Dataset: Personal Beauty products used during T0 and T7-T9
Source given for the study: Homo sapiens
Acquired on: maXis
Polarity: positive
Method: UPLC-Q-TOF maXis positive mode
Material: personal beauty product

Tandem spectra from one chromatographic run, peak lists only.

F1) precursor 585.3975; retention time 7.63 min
m/z | RA
---: | ---:
127.8987 | 2.59
142.0945 | 2.31
168.0816 | 2.27
227.1799 | 2.47
245.1216 | 2.16
246.1934 | 2.51
281.1604 | 1.92
301.1230 | 2.94
302.1279 | 2.55
307.2660 | 2.59
321.2038 | 1.92
399.3431 | 2.35
547.6639 | 2.31
565.8116 | 2.59
573.7314 | 2.55
581.8837 | 2.31
582.8720 | 1.96
585.3981 | 100.00

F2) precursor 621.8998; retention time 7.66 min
m/z | RA
---: | ---:
105.0712 | 20.00
132.9065 | 22.05
145.0530 | 16.92
266.1657 | 16.66
309.2808 | 100.00
310.2786 | 60.01
346.6506 | 17.43
351.2480 | 18.71
382.2695 | 18.97
393.2143 | 23.84
455.3310 | 26.42
457.2854 | 17.69
575.3425 | 17.18
596.3012 | 18.97
610.9080 | 27.17
613.8859 | 23.58
619.4252 | 24.61
621.8997 | 25.90

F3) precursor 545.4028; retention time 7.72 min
m/z | RA
---: | ---:
113.0591 | 21.53
131.0735 | 41.53
133.0875 | 30.76
149.0765 | 35.77
151.1541 | 23.46
177.1121 | 24.61
205.1100 | 53.86
208.0949 | 22.69
223.1200 | 26.93
279.1427 | 24.23
282.2480 | 26.93
296.1451 | 26.54
309.2788 | 79.64
310.2859 | 31.93
381.2746 | 26.54
514.3095 | 24.23
543.3826 | 74.22
545.4058 | 100.00

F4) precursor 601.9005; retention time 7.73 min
m/z | RA
---: | ---:
85.0274 | 41.14
157.1043 | 31.42
190.9884 | 36.57
217.0858 | 39.99
298.1742 | 32.01
309.2739 | 53.12
310.2852 | 100.00
429.3364 | 34.86
456.3203 | 36.01
483.3527 | 33.15
592.3796 | 32.01
593.3768 | 33.15
598.4432 | 40.58
599.4133 | 42.29
599.5234 | 35.42
599.8982 | 36.57
599.9615 | 32.01
601.9000 | 77.15

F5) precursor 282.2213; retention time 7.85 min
m/z | RA
---: | ---:
97.0585 | 17.38
106.0638 | 17.38
134.1000 | 15.67
145.0625 | 15.95
150.0247 | 13.11
155.0653 | 11.96
170.0953 | 11.96
182.1264 | 7.69
210.1275 | 10.25
211.1286 | 13.11
279.8519 | 15.67
282.2229 | 100.00

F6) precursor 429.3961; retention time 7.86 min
m/z | RA
---: | ---:
85.1150 | 14.45
95.1033 | 20.31
97.0465 | 13.94
99.0609 | 27.37
109.0443 | 32.18
109.1222 | 13.09
123.1381 | 15.32
127.0603 | 45.43
145.0775 | 24.61
145.0977 | 13.43
249.2992 | 18.25
267.3126 | 65.38
268.3183 | 33.57
285.3265 | 13.94
411.3806 | 100.00
412.3826 | 16.17
413.3900 | 23.58
427.3802 | 32.52

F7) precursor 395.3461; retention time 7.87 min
m/z | RA
---: | ---:
112.0660 | 22.29
124.1423 | 28.32
221.9163 | 28.32
227.1626 | 30.71
249.1589 | 24.10
309.3350 | 24.10
377.3914 | 27.10
393.2550 | 14.45
393.3718 | 100.00

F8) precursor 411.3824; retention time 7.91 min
m/z | RA
---: | ---:
85.1138 | 44.43
99.0621 | 59.81
99.0937 | 36.74
109.0475 | 82.03
109.1160 | 52.15
127.0613 | 100.00
128.0672 | 41.87
140.0224 | 48.71
240.0796 | 39.31
249.3015 | 89.75
251.0865 | 38.45
267.3119 | 50.44
285.3456 | 47.85
364.2565 | 42.72
375.2473 | 43.58
408.2956 | 38.45
409.3408 | 36.74
411.3854 | 58.11

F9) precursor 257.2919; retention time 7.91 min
m/z | RA
---: | ---:
83.0991 | 9.17
85.1167 | 9.50
89.0769 | 20.50
93.0859 | 11.50
97.0794 | 9.33
97.1166 | 12.00
101.0788 | 10.33
103.0979 | 9.50
129.1133 | 13.17
137.8337 | 10.33
149.1657 | 11.00
150.1581 | 10.00
153.1574 | 9.67
163.1777 | 19.17
206.9714 | 9.17
215.2372 | 20.50
219.2324 | 11.33
257.2922 | 100.00

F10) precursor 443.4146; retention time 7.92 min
m/z | RA
---: | ---:
105.0875 | 41.46
133.1062 | 52.83
181.0731 | 50.39
181.0945 | 39.01
188.1615 | 100.00
242.1263 | 32.52
257.2864 | 33.33
268.3150 | 42.29
287.1350 | 52.83
313.2605 | 45.53
331.2719 | 61.77
378.2612 | 42.29
399.2907 | 37.40
399.4059 | 51.22
413.4095 | 44.73
413.9190 | 45.53
414.4288 | 30.88
441.2462 | 59.33

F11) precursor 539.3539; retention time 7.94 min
m/z | RA
---: | ---:
168.0971 | 4.81
171.1341 | 4.63
191.1205 | 4.54
217.1241 | 7.45
242.8610 | 4.72
259.7121 | 6.09
275.2056 | 5.63
279.0345 | 4.81
299.2583 | 4.90
309.1728 | 6.36
310.1383 | 5.91
327.2067 | 4.54
356.0668 | 4.72
373.2397 | 4.63
527.7870 | 5.09
530.3615 | 6.18
537.4281 | 4.54
539.3548 | 100.00

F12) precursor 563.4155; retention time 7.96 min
m/z | RA
---: | ---:
103.8560 | 39.07
105.0568 | 39.73
111.1203 | 52.32
129.0538 | 41.07
132.0756 | 42.39
139.0421 | 41.73
149.0807 | 56.30
241.1906 | 44.36
311.2908 | 46.37
395.2178 | 44.36
396.2215 | 56.95
397.2250 | 43.05
471.3617 | 66.23
507.2867 | 40.41
551.8677 | 41.07
560.4277 | 50.34
561.4082 | 54.98
563.4143 | 100.00

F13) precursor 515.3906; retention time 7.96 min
m/z | RA
---: | ---:
99.0434 | 11.78
109.0615 | 6.04
157.0843 | 5.04
185.8907 | 6.74
213.9629 | 6.04
260.9081 | 6.95
292.2340 | 4.83
309.2769 | 5.24
347.1461 | 6.04
351.2026 | 6.14
372.7708 | 6.54
425.2145 | 4.73
456.3031 | 5.34
509.0075 | 5.94
512.3650 | 5.74
513.3715 | 39.38
513.8539 | 4.83
515.3907 | 100.00

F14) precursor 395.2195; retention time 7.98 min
m/z | RA
---: | ---:
85.0714 | 10.71
119.9568 | 8.33
142.9380 | 43.16
261.2455 | 11.90
283.2375 | 17.55
287.7722 | 21.42
296.7852 | 13.99
314.1667 | 20.53
332.1841 | 12.20
335.2638 | 8.63
337.2286 | 14.59
347.8950 | 13.70
349.2014 | 16.37
353.2864 | 14.88
367.2073 | 15.48
380.2118 | 14.28
393.2888 | 12.20
395.2192 | 100.00

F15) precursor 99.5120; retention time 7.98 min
m/z | RA
---: | ---:
98.9142 | 44.43
98.9854 | 94.43
99.0744 | 38.89
99.0902 | 100.00

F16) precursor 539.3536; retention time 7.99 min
m/z | RA
---: | ---:
89.0556 | 14.36
97.1016 | 19.06
124.0785 | 20.63
146.9072 | 14.10
153.0838 | 21.41
162.9054 | 15.66
166.0896 | 19.06
211.1199 | 13.84
263.2383 | 16.46
277.2142 | 16.71
281.2503 | 34.47
397.3322 | 15.66
453.1689 | 19.58
483.3214 | 16.97
515.4237 | 18.02
529.3498 | 27.69
537.8037 | 15.93
539.3555 | 100.00

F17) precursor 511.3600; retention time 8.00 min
m/z | RA
---: | ---:
136.9219 | 2.01
142.9370 | 1.83
195.1291 | 2.04
257.2447 | 1.97
327.3037 | 1.86
341.3066 | 1.97
373.1629 | 2.26
380.8868 | 2.22
415.3484 | 2.04
416.3376 | 2.01
442.3934 | 1.90
445.2329 | 2.33
450.2260 | 2.01
474.3932 | 1.83
503.7831 | 1.86
504.8679 | 2.22
509.5959 | 2.15
511.3604 | 100.00

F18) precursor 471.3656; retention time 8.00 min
m/z | RA
---: | ---:
113.0589 | 8.01
129.0574 | 8.31
131.0681 | 18.69
170.1239 | 7.42
187.0947 | 14.99
188.1038 | 7.71
227.0901 | 7.27
235.9190 | 6.98
322.8949 | 7.86
325.3179 | 7.71
341.8407 | 9.64
393.2063 | 6.98
425.2258 | 6.68
468.1210 | 7.12
468.3791 | 6.82
468.7836 | 8.31
469.4381 | 7.27
471.3646 | 100.00

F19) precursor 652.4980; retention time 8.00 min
m/z | RA
---: | ---:
133.0876 | 28.93
163.1162 | 37.57
240.2348 | 26.90
283.8771 | 23.85
284.8191 | 32.98
305.2464 | 29.96
309.2785 | 42.14
309.3162 | 31.47
310.2815 | 100.00
337.0208 | 26.90
337.1047 | 25.88
359.2211 | 29.44
369.8676 | 25.88
415.3687 | 24.37
511.3548 | 24.37
513.4311 | 26.90
632.4053 | 37.57
649.4259 | 24.88

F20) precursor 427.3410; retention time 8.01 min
m/z | RA
---: | ---:
80.9547 | 8.50
81.0728 | 3.48
83.0846 | 10.42
98.9874 | 3.60
109.0264 | 5.79
127.0368 | 5.28
164.9188 | 6.43
293.8611 | 7.21
324.3218 | 4.89
359.2173 | 7.72
377.1289 | 8.37
389.2192 | 4.12
411.3148 | 4.63
411.3512 | 3.48
427.3387 | 100.00

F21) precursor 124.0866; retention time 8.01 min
m/z | RA
---: | ---:
123.0942 | 28.91
123.9657 | 29.30
124.0299 | 17.19
124.0855 | 100.00

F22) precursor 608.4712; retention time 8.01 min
m/z | RA
---: | ---:
89.0624 | 12.04
133.0830 | 9.88
151.0956 | 10.19
177.1123 | 8.95
239.1422 | 7.71
247.2396 | 8.80
251.9159 | 8.49
309.2787 | 100.00
310.2848 | 20.21
327.2474 | 8.49
371.2223 | 7.87
396.2198 | 8.33
419.2429 | 8.03
434.7705 | 9.41
591.4536 | 8.18
592.4539 | 18.98
603.6733 | 9.88
608.4725 | 34.57

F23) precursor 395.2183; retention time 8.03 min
m/z | RA
---: | ---:
122.9694 | 61.11
132.9568 | 53.15
142.9366 | 33.33
144.9379 | 42.87
158.9662 | 61.90
174.1377 | 47.60
179.1019 | 42.06
201.9862 | 40.46
303.2172 | 38.89
311.2664 | 32.52
327.2293 | 42.87
331.3114 | 41.27
333.8238 | 30.95
339.1772 | 38.08
339.2174 | 30.16
353.2833 | 100.00
354.1447 | 41.27
393.3045 | 37.29

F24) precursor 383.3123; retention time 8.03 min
m/z | RA
---: | ---:
98.9834 | 22.33
117.0892 | 23.22
142.9987 | 33.94
155.0405 | 22.77
176.0291 | 26.78
176.9843 | 23.22
186.9793 | 26.34
187.0418 | 29.47
209.0567 | 26.34
212.2379 | 25.44
243.0622 | 20.98
269.0858 | 24.55
338.3356 | 27.22
345.2266 | 23.22
359.2170 | 29.03
361.1940 | 27.22
366.4077 | 22.33
383.3154 | 100.00

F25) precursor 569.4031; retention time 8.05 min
m/z | RA
---: | ---:
89.0612 | 23.27
97.0976 | 17.71
133.0943 | 20.14
218.1708 | 18.05
227.0868 | 19.79
279.8883 | 17.71
294.1437 | 17.36
327.2099 | 18.41
394.1446 | 21.53
402.7476 | 20.48
453.1826 | 19.79
483.3307 | 30.91
493.9740 | 25.34
511.3579 | 52.44
512.7686 | 26.39
539.9955 | 19.79
541.5720 | 17.36
569.4069 | 100.00

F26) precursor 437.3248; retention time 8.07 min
m/z | RA
---: | ---:
80.9475 | 4.26
131.0906 | 3.75
158.9913 | 6.19
171.1392 | 5.37
173.1476 | 5.78
224.0326 | 5.88
243.2886 | 5.07
250.2588 | 3.45
254.8904 | 3.45
261.1010 | 4.87
268.7827 | 3.35
304.3017 | 4.16
312.2880 | 4.36
337.0936 | 4.36
352.4260 | 3.65
395.2213 | 4.87
395.2546 | 4.36
437.3234 | 100.00

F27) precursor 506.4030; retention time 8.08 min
m/z | RA
---: | ---:
76.0786 | 7.16
129.0526 | 10.88
131.0672 | 18.70
157.0894 | 8.09
159.2044 | 8.09
165.0887 | 19.23
179.1020 | 8.49
187.0949 | 7.96
267.2693 | 7.16
341.3026 | 23.07
342.3061 | 8.22
380.2816 | 8.62
471.3689 | 100.00
472.3668 | 15.65
472.4707 | 9.15
473.4002 | 7.82
489.3675 | 13.93
504.4336 | 8.75

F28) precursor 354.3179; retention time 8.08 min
m/z | RA
---: | ---:
99.0407 | 30.15
99.0645 | 100.00
100.0623 | 47.06
114.0863 | 24.26
117.0892 | 47.81
131.0906 | 26.47
181.1966 | 32.35
216.8750 | 30.15
219.8685 | 44.87
283.2375 | 47.06
296.2805 | 38.99
313.2970 | 81.63
314.3077 | 52.94
330.3136 | 33.09
331.3024 | 99.28
332.3077 | 36.05
336.2911 | 40.46
349.3095 | 66.18

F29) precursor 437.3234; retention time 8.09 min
m/z | RA
---: | ---:
141.0537 | 16.05
159.1042 | 22.07
171.0015 | 17.72
197.9132 | 13.71
272.1044 | 18.40
273.1646 | 16.05
279.0312 | 15.05
313.7725 | 20.74
322.9950 | 18.05
351.1771 | 18.05
395.2101 | 16.05
396.8453 | 19.73
398.7961 | 15.38
417.3564 | 20.07
427.8139 | 15.38
435.1810 | 16.72
435.8033 | 24.74
437.3199 | 100.00

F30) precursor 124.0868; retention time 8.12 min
m/z | RA
---: | ---:
107.0612 | 23.02
124.0875 | 100.00

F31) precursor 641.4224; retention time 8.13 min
m/z | RA
---: | ---:
99.1140 | 12.47
205.1119 | 15.81
205.2031 | 11.36
227.1441 | 10.47
243.1678 | 10.25
293.2038 | 11.58
304.1390 | 12.02
326.3191 | 13.59
372.2687 | 12.47
381.9352 | 10.69
398.3080 | 10.47
429.7116 | 12.92
441.3320 | 15.15
511.3615 | 22.05
580.1589 | 10.91
597.1897 | 11.58
625.4406 | 15.37
641.4188 | 100.00

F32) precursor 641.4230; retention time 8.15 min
m/z | RA
---: | ---:
121.0153 | 10.11
177.1308 | 9.74
181.0950 | 8.80
183.9446 | 10.11
185.8910 | 9.92
229.1620 | 10.11
231.2069 | 8.80
287.9276 | 9.55
335.2787 | 10.11
417.2590 | 10.30
459.3068 | 9.17
527.3671 | 9.17
544.2594 | 9.36
603.2274 | 9.17
623.3146 | 9.55
629.7935 | 10.68
639.3685 | 10.11
641.4243 | 100.00

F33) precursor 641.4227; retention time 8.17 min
m/z | RA
---: | ---:
90.0641 | 8.63
98.9855 | 7.43
155.1051 | 7.04
171.1342 | 8.10
220.1725 | 6.77
224.9056 | 8.37
254.1581 | 9.83
273.1944 | 9.43
278.0128 | 7.43
373.7624 | 7.04
389.1791 | 8.10
393.2183 | 6.90
415.3000 | 6.90
432.2706 | 7.04
571.4058 | 8.37
597.5835 | 6.77
625.4417 | 17.66
641.4212 | 100.00

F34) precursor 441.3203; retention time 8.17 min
m/z | RA
---: | ---:
80.9583 | 15.97
125.0349 | 15.36
160.1064 | 15.36
182.8678 | 15.66
210.1219 | 13.26
271.1675 | 12.65
273.1188 | 7.53
329.0037 | 18.68
369.2487 | 9.34
374.9510 | 19.27
381.3411 | 11.75
399.7974 | 17.16
410.0863 | 12.95
438.1223 | 8.44
438.5027 | 12.05
439.5062 | 14.16
439.5180 | 16.56
441.3179 | 100.00

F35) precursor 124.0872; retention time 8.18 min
m/z | RA
---: | ---:
112.9047 | 6.67
124.0874 | 100.00

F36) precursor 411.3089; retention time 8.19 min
m/z | RA
---: | ---:
85.1027 | 26.37
101.0552 | 16.24
151.0712 | 11.30
165.0976 | 15.65
181.0844 | 16.52
187.0530 | 11.30
205.1263 | 12.76
215.1485 | 11.30
219.1266 | 14.49
245.1934 | 14.49
263.2451 | 15.08
279.9852 | 16.24
292.0816 | 11.30
307.2325 | 12.76
319.1551 | 23.77
371.1589 | 13.62
409.1769 | 13.33
411.3060 | 100.00

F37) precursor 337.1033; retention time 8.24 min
m/z | RA
---: | ---:
97.1016 | 80.30
137.1336 | 57.58
151.1004 | 100.00
157.0819 | 80.30
168.0326 | 48.49
199.8700 | 89.38
205.0008 | 78.76
209.1948 | 65.14
242.8516 | 62.12
276.8800 | 86.37
294.1643 | 72.74
302.2902 | 54.57
319.2933 | 98.47
332.8330 | 28.79

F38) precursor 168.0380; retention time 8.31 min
m/z | RA
---: | ---:
82.0279 | 28.64
149.9639 | 21.37
151.0096 | 100.00
151.9408 | 23.79
152.0035 | 6.05
155.8908 | 16.13
168.0391 | 99.17

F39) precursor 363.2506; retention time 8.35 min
m/z | RA
---: | ---:
98.9861 | 25.93
113.0590 | 8.86
113.1330 | 9.99
139.0002 | 25.93
142.1634 | 6.44
168.1463 | 4.51
175.0943 | 11.27
184.8924 | 9.01
195.1238 | 8.05
200.8637 | 6.44
227.0664 | 7.41
228.0891 | 9.66
251.1271 | 20.94
252.1355 | 11.11
295.7798 | 4.67
323.2348 | 7.41
361.2817 | 4.51
363.2481 | 100.00

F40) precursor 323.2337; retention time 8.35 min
m/z | RA
---: | ---:
95.0480 | 26.51
96.0818 | 40.16
98.9838 | 100.00
160.1065 | 41.67
180.8706 | 46.22
225.2679 | 45.46
261.8933 | 35.60
276.8607 | 25.76
302.9202 | 30.30
305.8961 | 43.95
318.0270 | 33.33

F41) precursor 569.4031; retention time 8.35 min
m/z | RA
---: | ---:
117.9565 | 18.52
188.1014 | 17.38
247.1242 | 12.82
288.0325 | 14.82
321.8459 | 17.38
339.2841 | 13.11
345.2163 | 16.81
349.7558 | 13.67
350.0645 | 12.25
384.1378 | 14.53
424.9943 | 13.96
429.3619 | 17.66
504.9489 | 19.09
524.8688 | 13.96
536.9960 | 15.10
540.5052 | 17.66
567.3983 | 16.81
569.4014 | 100.00

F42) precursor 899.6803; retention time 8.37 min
m/z | RA
---: | ---:
104.0082 | 12.23
167.0422 | 11.25
231.1496 | 13.94
242.8365 | 13.70
255.2325 | 22.99
285.8301 | 12.96
385.3113 | 14.18
423.3034 | 12.72
501.2211 | 11.49
678.6349 | 12.47
705.3354 | 11.98
780.1270 | 14.43
807.4589 | 16.38
841.5933 | 14.43
861.4910 | 11.74
895.8803 | 12.47
897.5702 | 12.72
899.6764 | 100.00

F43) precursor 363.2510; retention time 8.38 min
m/z | RA
---: | ---:
98.9832 | 100.00
107.0716 | 28.66
111.0472 | 32.15
151.0126 | 36.25
170.1941 | 35.67
184.8842 | 9.36
230.1834 | 18.13
242.8427 | 21.64
278.0195 | 25.15
278.8588 | 16.37
301.1339 | 25.15
307.9753 | 13.45
323.2454 | 18.13
324.2398 | 36.84
361.2627 | 25.73

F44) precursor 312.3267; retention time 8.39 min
m/z | RA
---: | ---:
133.9836 | 21.61
149.0549 | 16.03
151.0078 | 10.11
166.9291 | 22.64
173.0092 | 15.67
186.9280 | 18.81
211.1838 | 21.61
228.8943 | 3.83
266.1658 | 22.30
270.2719 | 48.10
273.8487 | 15.67
275.0871 | 10.11
310.2366 | 11.50
310.3102 | 15.67
312.3254 | 100.00

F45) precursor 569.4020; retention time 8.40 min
m/z | RA
---: | ---:
124.0876 | 16.05
158.0779 | 14.82
168.9515 | 16.98
241.9512 | 16.05
287.1592 | 14.50
313.8572 | 19.14
365.0815 | 14.82
367.2003 | 16.05
413.2649 | 13.27
423.3236 | 12.66
437.2865 | 18.82
470.4254 | 16.05
528.9893 | 14.50
537.0059 | 16.05
549.4572 | 12.96
566.4434 | 12.96
567.2839 | 15.12
569.4042 | 100.00

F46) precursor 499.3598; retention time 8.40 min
m/z | RA
---: | ---:
125.0283 | 8.51
146.0196 | 6.08
158.9715 | 11.29
176.1665 | 10.24
215.9979 | 6.95
241.9512 | 6.25
243.8443 | 6.60
257.1907 | 6.60
381.2986 | 7.29
434.2860 | 6.25
451.1464 | 7.81
456.8351 | 5.55
459.3241 | 6.08
465.4284 | 7.81
494.3595 | 8.51
495.8281 | 7.12
497.3919 | 7.29
499.3621 | 100.00

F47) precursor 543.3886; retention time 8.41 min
m/z | RA
---: | ---:
85.0991 | 93.22
189.1607 | 64.41
201.0186 | 67.14
222.2245 | 61.67
245.2277 | 63.02
268.0763 | 68.53
281.2441 | 79.47
282.2552 | 63.02
291.9458 | 54.82
299.2598 | 76.73
306.8843 | 56.20
313.1673 | 60.29
324.9167 | 75.39
325.2321 | 56.20
478.0665 | 56.20
483.3652 | 100.00
496.4037 | 69.88
497.7733 | 69.88

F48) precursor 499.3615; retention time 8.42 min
m/z | RA
---: | ---:
100.9133 | 9.83
107.9641 | 10.26
133.0899 | 10.70
151.0125 | 10.05
169.0831 | 12.88
204.1109 | 11.13
339.1665 | 10.92
406.7475 | 10.26
415.2066 | 13.54
432.8575 | 9.83
455.7730 | 9.39
456.8134 | 9.61
491.8208 | 11.57
496.2128 | 9.17
497.2274 | 12.45
497.3161 | 9.83
497.3520 | 9.39
499.3595 | 100.00

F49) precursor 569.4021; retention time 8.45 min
m/z | RA
---: | ---:
89.0575 | 21.46
121.9529 | 15.64
254.8491 | 26.17
265.1641 | 25.83
269.8396 | 22.18
285.1314 | 21.09
301.8686 | 16.37
349.3127 | 16.00
354.7884 | 22.18
368.7784 | 18.91
511.7158 | 20.00
523.7250 | 17.82
528.4946 | 17.09
534.3750 | 16.72
537.9926 | 19.64
540.0002 | 21.09
563.4351 | 16.00
569.3973 | 100.00

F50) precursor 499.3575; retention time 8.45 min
m/z | RA
---: | ---:
90.9757 | 27.00
158.9611 | 27.00
163.1541 | 31.03
184.8866 | 34.47
192.8998 | 24.13
214.8858 | 29.32
226.9512 | 37.35
281.1635 | 26.44
300.9160 | 22.99
355.2753 | 21.84
391.7801 | 25.85
424.7269 | 23.56
438.1965 | 26.44
439.1875 | 30.47
492.3318 | 32.18
496.2477 | 22.99
496.5667 | 28.15
499.3574 | 100.00

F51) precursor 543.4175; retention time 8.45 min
m/z | RA
---: | ---:
152.0156 | 37.77
188.1009 | 39.09
229.1827 | 44.40
256.8173 | 32.46
295.8680 | 33.78
311.2243 | 31.81
322.9767 | 23.86
362.7220 | 23.86
441.7701 | 35.10
478.2003 | 39.09
483.3569 | 28.49
486.2590 | 35.10
504.7468 | 23.86
527.3937 | 25.83
540.4371 | 29.81
541.3454 | 25.18
541.3962 | 26.50
543.4254 | 100.00

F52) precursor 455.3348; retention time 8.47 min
m/z | RA
---: | ---:
145.0577 | 29.00
153.0518 | 26.42
181.0521 | 27.98
188.0847 | 23.32
199.0642 | 26.42
255.9580 | 24.35
284.8290 | 22.80
285.8129 | 27.98
377.2175 | 28.49
387.2448 | 26.42
387.7653 | 22.28
388.8544 | 26.42
413.2626 | 24.35
436.3220 | 26.95
452.4796 | 25.90
453.4887 | 22.80
453.5178 | 25.39
455.3330 | 100.00

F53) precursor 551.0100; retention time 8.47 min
m/z | RA
---: | ---:
107.9668 | 39.31
117.9578 | 41.02
158.9637 | 51.27
171.0612 | 41.02
236.8481 | 38.45
250.1802 | 54.69
328.0989 | 46.14
343.2534 | 43.58
378.8293 | 52.15
392.2252 | 62.40
404.1534 | 43.58
436.7872 | 42.72
511.3609 | 39.31
527.9986 | 92.29
528.9932 | 44.43
536.9790 | 100.00
548.3759 | 47.00
549.4705 | 40.16

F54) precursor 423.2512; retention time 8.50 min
m/z | RA
---: | ---:
158.9812 | 30.20
170.9975 | 56.79
173.0146 | 29.69
177.2119 | 35.94
181.9467 | 32.30
183.0495 | 35.42
187.0229 | 31.25
216.0444 | 30.74
219.0705 | 31.25
230.0716 | 29.69
239.1145 | 30.20
254.0311 | 29.69
341.2124 | 63.53
359.2085 | 39.06
366.2976 | 30.74
377.2173 | 100.00
382.2198 | 55.71
402.2374 | 37.50

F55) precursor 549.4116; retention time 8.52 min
m/z | RA
---: | ---:
102.1311 | 19.74
117.8866 | 13.16
131.0725 | 18.95
213.0482 | 13.42
263.1417 | 17.10
326.1646 | 14.73
326.9658 | 15.26
355.2852 | 34.74
383.3159 | 12.63
453.9287 | 12.89
496.0756 | 17.90
509.1293 | 12.37
509.9730 | 12.89
511.3669 | 13.68
533.2083 | 13.16
537.9885 | 23.43
547.4594 | 12.37
549.4147 | 100.00

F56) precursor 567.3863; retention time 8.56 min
m/z | RA
---: | ---:
133.0875 | 7.72
175.1309 | 8.91
176.1030 | 11.29
179.0754 | 14.26
179.0994 | 13.27
181.0468 | 9.90
194.9902 | 8.72
207.0668 | 8.12
211.1691 | 7.92
253.0702 | 10.30
327.1490 | 9.70
403.7260 | 8.32
529.4689 | 11.09
537.4352 | 7.72
564.3452 | 9.11
565.3827 | 9.70
565.4949 | 8.12
567.3854 | 100.00

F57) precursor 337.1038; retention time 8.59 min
m/z | RA
---: | ---:
125.1327 | 15.67
135.1224 | 21.66
142.1229 | 28.56
219.8687 | 20.74
225.0456 | 19.81
256.3113 | 23.50
258.1765 | 17.52
258.8574 | 14.75
265.8349 | 17.05
297.2411 | 28.10
298.3183 | 17.52
298.3492 | 23.50
300.8060 | 14.28
303.1240 | 17.52
306.1775 | 19.81
321.3108 | 17.52
335.1293 | 24.89
337.1060 | 100.00

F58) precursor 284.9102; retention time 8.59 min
m/z | RA
---: | ---:
85.1045 | 64.79
127.1580 | 57.42
192.8693 | 49.07
201.1819 | 44.43
202.8604 | 43.53
210.8832 | 45.36
216.9220 | 45.36
220.8632 | 62.06
225.2544 | 41.67
229.8867 | 44.43
233.2123 | 55.57
239.8840 | 50.93
243.8876 | 43.53
243.9217 | 45.36
261.8974 | 100.00
279.9096 | 62.06
281.8943 | 48.14
283.1440 | 49.07

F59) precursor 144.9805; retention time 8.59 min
m/z | RA
---: | ---:
87.0188 | 57.28
100.1180 | 5.45
104.0437 | 100.00
116.1297 | 61.82
121.9676 | 96.39
122.9673 | 38.18
127.0391 | 50.93
131.9639 | 34.55
144.9799 | 67.29

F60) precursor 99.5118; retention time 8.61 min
m/z | RA
---: | ---:
88.0025 | 85.69
90.5069 | 100.00
99.5082 | 71.44

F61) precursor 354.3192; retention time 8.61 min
m/z | RA
---: | ---:
97.0996 | 42.48
113.1328 | 37.92
117.0677 | 42.48
127.1112 | 79.10
145.1055 | 47.07
151.0564 | 29.42
156.1340 | 30.71
158.9737 | 42.48
228.1967 | 32.03
240.2623 | 32.69
288.1129 | 30.05
313.1879 | 47.07
318.2177 | 35.30
320.1427 | 38.57
331.3025 | 77.78
332.3024 | 68.60
349.3388 | 34.64
354.3150 | 100.00

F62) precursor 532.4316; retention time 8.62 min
m/z | RA
---: | ---:
104.0699 | 26.64
125.0370 | 24.12
165.0906 | 56.30
166.0912 | 25.12
184.8893 | 23.12
194.9457 | 23.62
281.9074 | 29.64
288.7983 | 22.61
310.1241 | 24.62
333.1885 | 27.12
353.7146 | 24.12
429.4022 | 25.12
447.2272 | 24.62
465.1532 | 24.12
487.8166 | 23.12
525.3323 | 37.18
530.4708 | 29.64
532.4316 | 100.00

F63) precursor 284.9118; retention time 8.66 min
m/z | RA
---: | ---:
85.1017 | 45.46
114.1352 | 56.20
141.1600 | 67.77
155.1371 | 39.67
170.2017 | 51.22
194.8717 | 45.46
211.8804 | 41.33
215.9042 | 40.50
220.8661 | 100.00
225.0784 | 41.33
238.8858 | 42.97
239.8867 | 53.71
240.2193 | 50.39
243.8828 | 42.14
262.0786 | 54.54
262.8902 | 41.33
263.8871 | 47.92
280.9038 | 42.14

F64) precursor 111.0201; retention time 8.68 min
m/z | RA
---: | ---:
97.0115 | 100.00
98.0068 | 100.00
99.0052 | 75.39
101.0131 | 87.67
101.9544 | 56.90
109.0222 | 76.91

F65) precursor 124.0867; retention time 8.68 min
m/z | RA
---: | ---:
76.9016 | 14.56
124.0873 | 100.00

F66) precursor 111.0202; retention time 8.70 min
m/z | RA
---: | ---:
88.0044 | 71.97
99.9728 | 42.68
100.0126 | 100.00

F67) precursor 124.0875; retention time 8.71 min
m/z | RA
---: | ---:
123.0937 | 13.12
123.8351 | 6.41
124.0321 | 8.59
124.0476 | 13.44
124.0864 | 100.00

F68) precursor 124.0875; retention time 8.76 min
m/z | RA
---: | ---:
123.0929 | 15.95
124.0865 | 100.00
124.1094 | 23.69
124.1339 | 9.97

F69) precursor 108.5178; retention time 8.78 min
m/z | RA
---: | ---:
98.0108 | 100.00

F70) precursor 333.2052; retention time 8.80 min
m/z | RA
---: | ---:
81.0711 | 23.22
85.1055 | 29.22
95.0828 | 24.72
127.1115 | 100.00
133.0028 | 25.46
137.1362 | 28.83
148.9820 | 29.22
155.0346 | 47.95
155.1429 | 51.71
189.0053 | 41.58
192.9775 | 25.10
243.0937 | 33.72
252.8699 | 31.47
260.1385 | 30.35
288.1113 | 36.33
293.0951 | 24.34
311.1266 | 27.71
318.1403 | 24.72

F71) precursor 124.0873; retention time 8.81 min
m/z | RA
---: | ---:
80.0789 | 5.78
124.0869 | 100.00

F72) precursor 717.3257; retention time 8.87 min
m/z | RA
---: | ---:
121.0984 | 6.87
174.1524 | 7.62
185.1328 | 6.87
243.1709 | 11.49
272.6949 | 6.66
310.2308 | 7.09
329.1369 | 7.31
355.2912 | 11.92
377.2672 | 10.42
378.2724 | 8.70
384.3201 | 6.66
402.2016 | 8.70
405.3013 | 9.88
443.2928 | 6.77
549.4119 | 100.00
550.4140 | 31.91
551.4055 | 8.59
714.1422 | 6.55

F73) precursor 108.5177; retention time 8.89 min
m/z | RA
---: | ---:
108.5123 | 100.00

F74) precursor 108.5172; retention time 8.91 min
m/z | RA
---: | ---:
98.0088 | 100.00
98.5172 | 27.59
98.6534 | 25.85
